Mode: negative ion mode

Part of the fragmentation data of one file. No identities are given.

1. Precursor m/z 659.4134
#Product m/z, int
600.194, 5.1
528.209, 2.4
526.150, 47.7
524.183, 9.5
513.195, 4.4
511.190, 11.2
510.157, 100.0
496.175, 59.0
495.173, 8.5
483.210, 35.6
482.188, 3.7
481.160, 4.4
481.121, 2.1
480.172, 2.1
478.175, 2.8
468.178, 68.4
467.175, 3.1
455.170, 32.4
453.171, 5.1
441.163, 2.8
171.006, 2.5
152.999, 8.3

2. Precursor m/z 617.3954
#Product m/z, int
380.232, 3.6
309.193, 3.5
293.214, 5.1
291.201, 5.6
279.232, 3.6
277.224, 4.6
267.016, 3.2
257.243, 6.8
255.231, 42.7
253.215, 14.8
245.044, 66.7
236.997, 6.5
235.133, 4.8
227.032, 9.9
223.139, 4.4
205.000, 5.6
185.112, 9.4
171.104, 7.5
171.014, 22.3
152.998, 100.0
124.092, 3.5
116.928, 22.2

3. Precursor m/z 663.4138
#Product m/z, int
535.155, 21.8
459.177, 62.9
322.111, 37.9
316.212, 49.2
281.259, 61.3
279.078, 48.4
265.070, 39.5
212.136, 23.4
163.108, 29.8
153.005, 100.0
149.064, 28.2

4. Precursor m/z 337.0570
#Product m/z, int
279.005, 6.0
210.983, 3.3
184.128, 3.0
182.995, 2.9
178.079, 5.6
168.991, 6.3
163.037, 9.3
156.992, 5.5
149.059, 100.0
140.980, 11.1
135.052, 4.8
132.952, 6.8
131.036, 17.7
125.046, 3.1
119.052, 24.8
117.047, 7.7
113.030, 4.2
104.911, 2.3
101.032, 5.7

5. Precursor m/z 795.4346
#Product m/z, int
279.232, 3.0
255.233, 3.0
152.992, 3.1
116.929, 100.0

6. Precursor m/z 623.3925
#Product m/z, int
555.289, 100.0
506.191, 17.9
491.171, 43.3
489.208, 10.1
479.209, 33.9
478.198, 9.7
475.222, 9.4
464.178, 11.9
463.180, 25.5
448.157, 23.7
313.177, 32.3
299.041, 25.4
297.184, 17.1
291.208, 16.8
257.151, 16.1
255.229, 25.3
255.151, 11.3
225.006, 49.0
208.939, 10.6
164.995, 20.5
152.995, 21.2
148.993, 11.5

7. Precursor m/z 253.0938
#Product m/z, int
116.938, 100.0

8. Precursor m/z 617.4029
#Product m/z, int
534.076, 2.4
499.217, 3.7
483.266, 2.7
475.231, 4.5
461.221, 2.7
309.220, 4.7
305.255, 2.8
291.201, 4.1
279.239, 3.9
255.234, 100.0
253.216, 3.7
245.042, 29.8
227.034, 3.9
211.132, 4.1
193.939, 6.5
171.017, 6.4
153.002, 68.2
150.978, 4.3
116.924, 8.3

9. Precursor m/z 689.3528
#Product m/z, int
555.280, 25.5
361.051, 6.1
329.247, 6.4
327.214, 6.3
325.204, 5.9
293.230, 100.0
279.229, 12.0
277.216, 38.4
275.201, 44.0
265.236, 7.0
255.232, 94.2
235.171, 9.7
211.136, 11.9
197.132, 6.1
195.138, 6.1
187.127, 7.3
183.145, 12.3
171.132, 16.3
152.997, 17.1
149.054, 6.7
125.023, 13.6
116.932, 20.4

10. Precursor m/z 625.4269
#Product m/z, int
297.238, 3.1
287.227, 4.1
269.250, 62.4
255.233, 100.0

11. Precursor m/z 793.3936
#Product m/z, int
591.417, 7.0
575.209, 3.9
391.017, 4.1
297.264, 4.1
293.210, 11.2
281.250, 16.0
277.215, 4.1
276.219, 6.1
275.204, 3.7
257.152, 4.7
255.246, 17.1
251.143, 6.7
243.130, 5.9
241.019, 8.0
231.213, 4.1
225.119, 9.0
225.020, 3.8
175.119, 5.6
152.993, 15.0
116.929, 100.0
114.937, 8.2
112.987, 30.0

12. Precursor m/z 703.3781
#Product m/z, int
658.214, 10.9
625.194, 7.5
598.204, 43.9
597.203, 33.1
583.206, 13.3
570.188, 7.4
553.187, 16.3
539.195, 11.1
539.142, 6.7
538.157, 12.4
525.164, 5.8
522.156, 5.8
512.170, 44.3
511.162, 57.3
510.157, 16.7
497.150, 7.5
496.147, 100.0
494.171, 5.9
481.147, 6.6
480.154, 15.5
441.154, 7.0
255.232, 8.3

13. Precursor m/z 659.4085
#Product m/z, int
615.233, 11.5
614.196, 33.1
613.198, 12.1
526.150, 100.0
525.142, 5.6
514.146, 7.4
513.105, 8.7
512.149, 26.3
511.123, 11.8
498.143, 3.5
496.148, 4.6
483.138, 7.3
468.218, 4.1
468.152, 3.9
455.354, 37.6
455.174, 23.7
454.164, 15.1
441.157, 6.6
440.147, 4.1
255.242, 6.5
227.042, 3.8
152.997, 15.9

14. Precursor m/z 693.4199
#Product m/z, int
557.449, 10.2
549.177, 21.4
522.176, 9.5
441.164, 10.9
402.164, 13.2
354.272, 12.9
298.063, 14.4
294.224, 11.9
291.205, 13.4
287.223, 28.6
284.029, 11.4
281.245, 29.1
279.235, 94.0
277.211, 14.7
269.247, 18.4
255.238, 65.2
243.139, 14.7
225.008, 20.2
209.127, 14.9
152.997, 32.1
146.062, 9.5
116.929, 100.0

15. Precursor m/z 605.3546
#Product m/z, int
529.243, 4.6
516.222, 4.3
489.261, 5.9
487.178, 4.1
474.240, 32.1
471.347, 3.1
471.195, 3.6
467.232, 3.4
447.261, 22.1
446.257, 4.6
445.244, 3.7
432.229, 27.1
432.148, 2.8
431.222, 5.3
295.274, 9.0
281.253, 100.0
280.252, 2.8
255.228, 6.1
251.200, 4.1
217.133, 3.8
195.144, 2.9
171.110, 4.7

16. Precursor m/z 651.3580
#Product m/z, int
295.263, 6.6
281.250, 100.0
255.236, 4.1
187.102, 3.6
152.994, 3.9
125.101, 2.5
113.027, 2.3

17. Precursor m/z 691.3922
#Product m/z, int
625.405, 7.8
579.262, 6.9
563.985, 5.7
533.233, 5.4
532.231, 6.7
443.193, 11.3
431.205, 19.6
339.320, 5.9
325.194, 8.7
291.250, 5.9
277.221, 100.0
255.234, 23.5
234.995, 4.7
209.128, 4.9
204.017, 6.0
183.139, 17.8
152.996, 18.5
137.067, 18.6

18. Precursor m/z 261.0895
#Product m/z, int
157.080, 22.8
147.035, 34.4
146.061, 19.4
144.096, 61.7
141.050, 18.3
132.045, 41.7
131.039, 100.0
123.041, 19.4
117.041, 45.0

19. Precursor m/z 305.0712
#Product m/z, int
246.275, 49.0
225.027, 33.3
201.074, 42.7
182.105, 55.2
177.066, 100.0
176.045, 64.6
172.088, 42.7
159.029, 43.8
148.044, 39.6
147.089, 42.7
144.051, 60.4
140.040, 28.1
135.090, 37.5
118.037, 45.8
109.062, 29.2

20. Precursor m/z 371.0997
#Product m/z, int
267.084, 2.4
241.080, 2.0
240.076, 2.1
209.074, 4.6
195.050, 2.5
193.070, 3.6
179.040, 4.0
167.050, 2.4
161.028, 15.0
160.016, 4.8
147.052, 2.2
135.046, 50.2
134.047, 100.0
134.023, 3.3
133.032, 31.3
132.027, 5.8

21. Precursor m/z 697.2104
#Product m/z, int
359.055, 2.6
341.095, 8.3
327.055, 8.9
322.993, 3.6
276.002, 2.4
265.074, 10.4
243.146, 2.8
235.008, 2.4
231.066, 3.5
209.073, 9.0
205.049, 4.7
195.049, 100.0
191.073, 2.7
185.025, 2.4
177.045, 12.5
163.041, 37.8
161.068, 3.7
159.031, 4.2
145.033, 4.2
129.019, 18.9
119.051, 12.7

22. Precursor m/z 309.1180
#Product m/z, int
274.206, 55.6
273.339, 53.7
268.173, 64.8
258.182, 42.6
253.273, 44.4
238.141, 49.1
210.949, 44.4
209.076, 45.4
197.057, 58.3
189.068, 67.6
187.050, 51.9
165.907, 42.6
152.889, 57.4
151.059, 76.9
149.070, 50.9
132.018, 42.6
126.949, 60.2
116.127, 100.0
105.951, 38.9
105.856, 46.3
103.856, 85.2
102.893, 50.9

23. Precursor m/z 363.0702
#Product m/z, int
199.036, 4.8
185.023, 3.7
175.049, 2.4
163.039, 14.5
161.073, 21.1
159.045, 6.2
158.034, 7.7
145.028, 100.0
141.031, 6.3
133.063, 26.5
132.057, 6.1
131.053, 6.6
130.043, 3.4
119.053, 63.6
117.034, 73.1
116.048, 4.8

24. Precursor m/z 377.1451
#Product m/z, int
306.718, 5.7
201.127, 4.9
201.064, 7.0
200.005, 7.3
175.044, 7.9
173.073, 10.9
164.052, 7.6
163.044, 6.7
162.062, 21.2
161.065, 10.1
159.047, 14.3
156.020, 7.3
153.094, 17.5
148.995, 6.8
145.067, 8.5
145.021, 100.0
141.039, 10.4
133.073, 10.3
129.019, 5.2
119.049, 85.2
117.036, 56.4
115.925, 10.8

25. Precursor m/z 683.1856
#Product m/z, int
341.092, 12.5
265.073, 2.5
205.046, 7.0
195.051, 100.0
177.042, 12.9
163.042, 38.0
161.064, 6.1
159.032, 3.9
145.028, 4.4
133.068, 2.3
129.022, 26.0
119.052, 21.1

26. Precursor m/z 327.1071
#Product m/z, int
231.573, 33.0
151.435, 50.5
145.029, 31.9
118.941, 100.0
117.033, 94.5

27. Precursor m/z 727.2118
#Product m/z, int
363.071, 16.7
345.067, 18.5
341.089, 13.6
327.052, 8.2
297.115, 6.7
268.030, 7.2
265.072, 7.5
235.057, 6.5
227.034, 27.7
205.054, 29.7
199.038, 25.2
195.051, 100.0
185.023, 23.3
177.041, 14.6
163.043, 42.1
161.064, 29.8
159.040, 19.7
145.031, 22.6
141.032, 8.6
129.020, 23.1
119.051, 26.0
117.041, 7.8

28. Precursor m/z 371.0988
#Product m/z, int
195.059, 3.0
193.064, 8.9
176.046, 2.1
175.041, 6.9
167.040, 2.1
160.028, 9.8
149.036, 2.7
147.042, 6.9
134.038, 100.0
132.027, 11.6
121.028, 5.3
117.040, 3.5

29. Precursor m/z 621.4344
#Product m/z, int
519.210, 26.7
516.176, 30.2
505.191, 15.7
503.210, 8.5
501.231, 45.3
493.157, 15.9
489.195, 73.2
486.205, 94.4
485.199, 30.4
474.202, 100.0
473.189, 9.9
471.185, 37.3
461.194, 28.4
461.141, 22.2
459.218, 44.8
458.214, 72.5
457.212, 15.5
445.199, 36.9
444.190, 28.2
443.185, 8.9
433.210, 9.5
277.225, 11.3

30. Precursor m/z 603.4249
#Product m/z, int
564.409, 17.4
546.406, 21.6
531.241, 10.1
516.209, 43.2
513.227, 24.2
505.283, 16.0
502.235, 100.0
501.208, 10.6
498.138, 16.7
486.206, 59.6
475.219, 37.0
474.211, 11.0
473.220, 12.4
470.202, 28.0
469.211, 13.4
461.215, 16.4
457.199, 36.6
277.222, 9.5
225.161, 10.5
152.997, 14.9
136.045, 9.8
130.079, 11.9

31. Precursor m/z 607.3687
#Product m/z, int
564.409, 23.8
546.410, 27.9
516.215, 27.8
513.237, 20.3
502.252, 81.1
486.206, 30.1
475.207, 31.5
474.211, 11.8
470.206, 18.1
461.230, 13.5
457.226, 27.8
450.352, 13.3
295.221, 42.0
283.265, 100.0
277.230, 58.6
255.230, 45.6
225.161, 32.5
224.167, 19.5
195.150, 12.9
171.106, 17.6
152.997, 31.0
130.088, 11.7

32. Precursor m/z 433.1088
#Product m/z, int
271.091, 11.1
241.073, 15.4
205.095, 6.6
201.006, 6.8
184.066, 6.5
177.031, 6.8
168.007, 100.0
151.043, 11.4
149.996, 97.7
138.039, 8.2
135.044, 5.7
128.039, 10.6
124.018, 91.2
123.008, 10.8
107.013, 6.8

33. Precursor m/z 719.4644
#Product m/z, int
677.493, 3.5
298.049, 100.0
283.027, 97.1
281.249, 7.3
279.235, 11.5
277.220, 7.7
271.229, 3.3
255.234, 19.2
255.031, 25.0
227.036, 5.2
161.999, 2.6
152.995, 5.5

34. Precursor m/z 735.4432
#Product m/z, int
616.207, 100.0
615.207, 20.5
599.186, 6.5
571.163, 7.2
557.157, 11.4
528.150, 42.7
527.144, 9.3
516.183, 10.7
514.130, 38.6
500.161, 11.7
498.138, 14.6
497.229, 6.2
497.140, 6.3
457.220, 11.0
301.124, 6.2
295.232, 18.8
279.237, 21.0
277.216, 18.2
255.235, 31.4
225.010, 25.9
197.124, 7.6
152.969, 26.2

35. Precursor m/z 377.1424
#Product m/z, int
116.930, 100.0
100.935, 11.4

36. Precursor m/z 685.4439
#Product m/z, int
641.229, 26.3
609.194, 3.0
569.214, 2.9
568.208, 2.6
567.191, 7.0
555.186, 4.6
554.182, 16.5
553.179, 2.1
540.167, 100.0
539.158, 4.4
525.135, 4.3
509.188, 2.7
508.153, 3.2
495.170, 29.7
481.153, 97.8
281.251, 3.1
277.220, 6.9
255.235, 12.8
152.989, 4.0

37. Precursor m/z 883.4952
#Product m/z, int
577.201, 10.2
559.188, 15.1
439.149, 3.6
415.148, 15.5
397.134, 41.8
383.120, 9.6
379.124, 6.7
323.102, 2.9
305.092, 2.2
277.218, 100.0
263.080, 2.0
253.095, 12.9
235.083, 13.1
221.065, 10.4
203.061, 3.1
179.057, 4.1
161.045, 9.4
143.037, 5.2
131.036, 7.9
125.024, 9.0
113.026, 13.7
101.025, 10.8

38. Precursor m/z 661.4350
#Product m/z, int
276.183, 3.0
267.204, 2.6
255.234, 100.0
235.051, 4.4
200.141, 2.8
187.101, 28.5
153.002, 4.1
125.098, 27.2
123.087, 3.5

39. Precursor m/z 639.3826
#Product m/z, int
460.088, 3.3
277.219, 100.0
255.226, 4.4
253.214, 6.9
227.221, 2.4
226.242, 2.2
152.998, 4.6
125.024, 17.1

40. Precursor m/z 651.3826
#Product m/z, int
593.323, 4.9
592.252, 19.8
577.240, 5.8
519.192, 8.4
507.202, 4.4
505.204, 3.3
490.181, 25.2
475.210, 5.3
461.197, 4.1
433.202, 23.7
405.198, 5.3
297.091, 3.5
277.218, 100.0
275.203, 6.2
263.195, 3.3
256.246, 5.4
255.232, 6.1
241.137, 3.3
214.107, 5.0
181.127, 3.3
151.007, 4.5
125.024, 14.7

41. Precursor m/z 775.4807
#Product m/z, int
539.266, 13.8
504.156, 5.4
311.227, 54.4
295.228, 12.7
293.213, 21.3
283.265, 12.6
281.265, 12.6
277.219, 87.3
275.211, 5.7
271.230, 23.8
269.217, 17.8
267.242, 7.8
255.235, 100.0
253.217, 19.5
225.226, 24.4
211.137, 8.9
197.119, 21.6
183.138, 5.5
171.106, 10.8
153.005, 36.2
125.026, 10.5
116.929, 20.8

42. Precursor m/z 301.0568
#Product m/z, int
168.007, 29.9
152.987, 2.4
149.996, 89.5
149.038, 2.2
140.068, 8.1
138.055, 2.4
125.024, 18.7
124.002, 100.0
123.011, 76.7
107.020, 7.3

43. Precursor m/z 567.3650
#Product m/z, int
448.228, 21.7
339.327, 73.4
321.012, 33.6
277.222, 44.8
255.237, 75.5
213.124, 39.2
171.109, 22.4
157.091, 24.5
116.934, 100.0

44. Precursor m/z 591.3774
#Product m/z, int
515.245, 100.0
514.237, 5.3
513.235, 4.3
500.220, 73.1
499.214, 29.1
497.238, 15.4
488.235, 4.6
487.249, 19.4
485.202, 17.7
482.213, 13.7
472.227, 24.9
471.246, 26.2
470.219, 2.7
459.217, 30.2
458.212, 5.7
456.226, 15.0
455.228, 4.3
445.203, 8.1
444.198, 24.5
443.224, 8.9
429.220, 5.3
350.249, 6.4

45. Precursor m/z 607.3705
#Product m/z, int
513.224, 6.7
502.203, 52.4
498.194, 7.8
487.256, 34.2
485.232, 6.0
475.218, 100.0
474.216, 55.9
472.230, 51.9
471.220, 35.8
460.219, 85.0
459.211, 25.8
457.206, 13.1
447.254, 7.1
445.234, 38.5
444.233, 11.9
431.222, 46.9
430.235, 7.5
419.229, 11.3
295.232, 5.2
283.268, 5.3
255.241, 7.0
225.159, 7.9

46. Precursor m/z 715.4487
#Product m/z, int
281.249, 6.3
279.238, 2.5
255.233, 100.0
183.141, 20.7
165.130, 2.3
152.996, 4.9

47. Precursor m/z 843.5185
#Product m/z, int
843.527, 100.0
559.260, 8.0
497.158, 9.3
427.137, 7.8
401.124, 5.3
281.250, 5.8
279.233, 11.8
277.215, 6.5
255.232, 13.9
237.932, 5.3
236.928, 5.7
227.003, 5.9
225.007, 39.9
218.920, 7.0
206.921, 5.5
188.908, 5.8
179.893, 8.9
178.886, 5.0
164.989, 7.0
164.899, 5.6
163.901, 5.8
152.996, 18.0

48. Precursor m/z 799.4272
#Product m/z, int
559.256, 8.9
520.226, 14.0
429.151, 16.9
427.142, 33.0
403.140, 25.8
379.175, 9.6
355.158, 24.5
339.328, 8.2
281.248, 12.2
279.232, 33.8
277.218, 14.1
264.958, 8.4
255.234, 49.4
225.008, 30.3
207.924, 71.9
181.030, 10.0
178.884, 100.0
164.904, 47.8
163.900, 21.5
152.996, 10.8
148.913, 14.3
116.937, 11.8

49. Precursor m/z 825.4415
#Product m/z, int
651.344, 8.2
623.310, 7.4
609.323, 7.0
575.252, 30.1
546.209, 7.6
537.278, 21.5
501.177, 6.1
429.152, 29.4
381.176, 9.1
281.247, 27.7
279.234, 10.5
255.235, 12.7
225.008, 100.0
207.927, 29.4
207.002, 10.5
178.887, 21.0
164.985, 19.4
164.907, 12.6
163.898, 8.5
152.987, 12.8
149.011, 10.3
148.914, 6.7

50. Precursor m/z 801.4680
#Product m/z, int
801.475, 100.0
545.201, 8.0
502.180, 6.4
429.146, 32.5
427.134, 9.0
420.142, 5.3
403.134, 17.4
381.181, 10.5
355.155, 16.5
281.249, 27.1
279.255, 5.7
277.220, 9.4
255.233, 25.7
225.009, 23.8
207.923, 48.5
181.031, 8.6
180.892, 6.1
178.885, 39.7
164.990, 7.6
164.906, 23.4
148.915, 7.6
116.924, 11.4

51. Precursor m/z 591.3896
#Product m/z, int
515.246, 100.0
514.239, 4.8
500.220, 75.0
499.213, 27.9
497.238, 19.8
488.234, 5.4
487.242, 8.2
485.200, 29.9
482.218, 17.7
472.226, 31.3
471.242, 34.2
460.219, 7.8
459.214, 27.0
458.216, 5.4
456.233, 20.6
445.205, 25.0
444.194, 7.5
443.235, 28.4
392.246, 4.7
350.245, 28.7
333.213, 5.0
255.235, 5.9

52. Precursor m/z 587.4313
#Product m/z, int
515.245, 100.0
513.247, 6.5
500.221, 72.6
499.214, 26.5
497.229, 20.2
488.234, 5.4
487.240, 15.3
485.198, 27.0
482.223, 16.9
473.237, 10.0
472.227, 27.4
471.246, 42.0
460.219, 10.7
459.223, 23.9
458.216, 5.6
456.238, 21.0
445.204, 22.7
444.194, 7.1
443.224, 30.1
392.246, 6.3
350.243, 32.2
255.230, 6.2

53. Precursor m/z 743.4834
#Product m/z, int
639.335, 2.8
583.292, 2.7
442.127, 2.2
365.177, 3.5
339.164, 3.0
329.073, 2.5
281.248, 4.2
279.229, 10.4
277.223, 2.7
255.237, 9.9
226.965, 7.8
182.975, 5.7
158.938, 2.4
140.962, 5.7
139.952, 3.0
116.929, 100.0
100.931, 3.5

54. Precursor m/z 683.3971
#Product m/z, int
567.445, 11.9
289.125, 5.0
281.248, 6.2
279.236, 11.3
277.216, 5.7
271.111, 59.2
256.090, 4.8
255.231, 33.3
255.076, 6.1
245.128, 49.6
243.115, 7.5
229.101, 83.3
228.103, 6.5
217.098, 100.0
215.092, 5.3
201.068, 9.6
174.092, 9.5
152.972, 12.7
150.052, 10.0
122.064, 13.4
121.048, 18.6
116.930, 17.4

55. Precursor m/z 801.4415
#Product m/z, int
801.452, 75.8
520.186, 22.4
519.196, 13.0
475.190, 10.0
429.162, 84.0
403.146, 50.1
381.167, 38.8
356.180, 17.0
355.159, 32.0
337.154, 12.5
281.252, 47.3
279.231, 9.8
255.234, 61.0
225.007, 24.2
207.929, 100.0
181.034, 10.0
178.885, 95.6
164.907, 76.4
163.898, 24.0
152.994, 12.1
148.914, 16.3
116.928, 24.5

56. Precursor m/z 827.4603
#Product m/z, int
827.459, 18.6
575.267, 24.8
547.219, 15.6
546.203, 20.1
537.265, 21.1
429.151, 96.0
381.180, 51.7
281.248, 97.2
279.240, 56.3
277.216, 48.7
265.150, 59.1
255.237, 60.1
225.008, 100.0
207.925, 92.2
181.028, 17.8
179.891, 20.5
178.885, 52.3
164.988, 21.2
164.907, 66.4
163.895, 17.6
152.995, 20.2
116.921, 28.6

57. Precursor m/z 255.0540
#Product m/z, int
144.049, 100.0

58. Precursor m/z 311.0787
#Product m/z, int
293.108, 3.0
288.855, 3.4
285.233, 3.6
267.088, 2.8
251.871, 3.6
238.053, 3.6
228.217, 4.0
220.038, 4.9
212.092, 3.3
207.119, 3.8
204.076, 3.9
198.218, 3.7
161.068, 3.9
151.083, 6.0
145.030, 17.7
130.089, 4.6
128.885, 3.3
121.034, 10.2
119.049, 100.0
118.972, 9.1
117.035, 19.6
113.029, 4.1

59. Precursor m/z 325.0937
#Product m/z, int
267.109, 3.5
242.099, 3.7
176.051, 3.7
172.128, 4.8
167.039, 4.0
166.103, 3.6
166.044, 3.5
166.019, 3.5
165.095, 12.4
165.065, 4.3
163.050, 16.3
162.083, 3.6
150.020, 3.8
149.042, 6.7
149.021, 3.2
145.041, 8.1
135.008, 4.4
130.093, 6.9
119.048, 100.0
117.035, 10.5
114.062, 3.0
107.016, 3.3

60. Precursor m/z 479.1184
#Product m/z, int
299.075, 37.3
289.071, 31.4
284.039, 69.5
274.049, 10.4
271.009, 33.3
256.041, 40.2
255.032, 10.8
243.037, 23.7
239.038, 12.6
227.035, 18.0
199.038, 14.4
178.993, 12.8
165.018, 53.4
164.012, 24.7
152.010, 56.6
151.006, 100.0
149.023, 10.9
137.026, 20.6
136.014, 13.7
125.025, 66.7
124.020, 19.0
107.017, 16.2

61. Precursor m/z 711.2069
#Product m/z, int
505.105, 2.8
355.107, 3.5
300.028, 100.0
299.020, 2.7
271.023, 8.9
255.042, 4.2
209.067, 59.1
191.080, 3.7
179.002, 4.9
163.040, 29.7
159.034, 2.7
151.008, 4.6
145.029, 3.3
129.018, 9.0
119.053, 15.0

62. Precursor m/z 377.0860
#Product m/z, int
287.069, 2.7
270.078, 2.4
270.049, 2.4
269.068, 3.0
255.048, 2.4
228.046, 2.5
227.052, 2.2
199.057, 8.7
198.052, 3.0
185.024, 6.3
163.045, 20.9
161.062, 4.1
159.040, 12.4
158.035, 5.7
145.031, 89.1
141.037, 8.3
133.068, 4.4
132.063, 3.9
131.046, 5.1
119.044, 100.0
118.045, 8.2
117.036, 71.7

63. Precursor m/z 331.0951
#Product m/z, int
271.075, 40.9
253.070, 100.0
243.093, 35.0
217.062, 29.2
203.030, 23.4
187.060, 43.8
185.043, 32.1
164.035, 19.0
160.038, 32.1
159.067, 29.2
146.064, 18.2
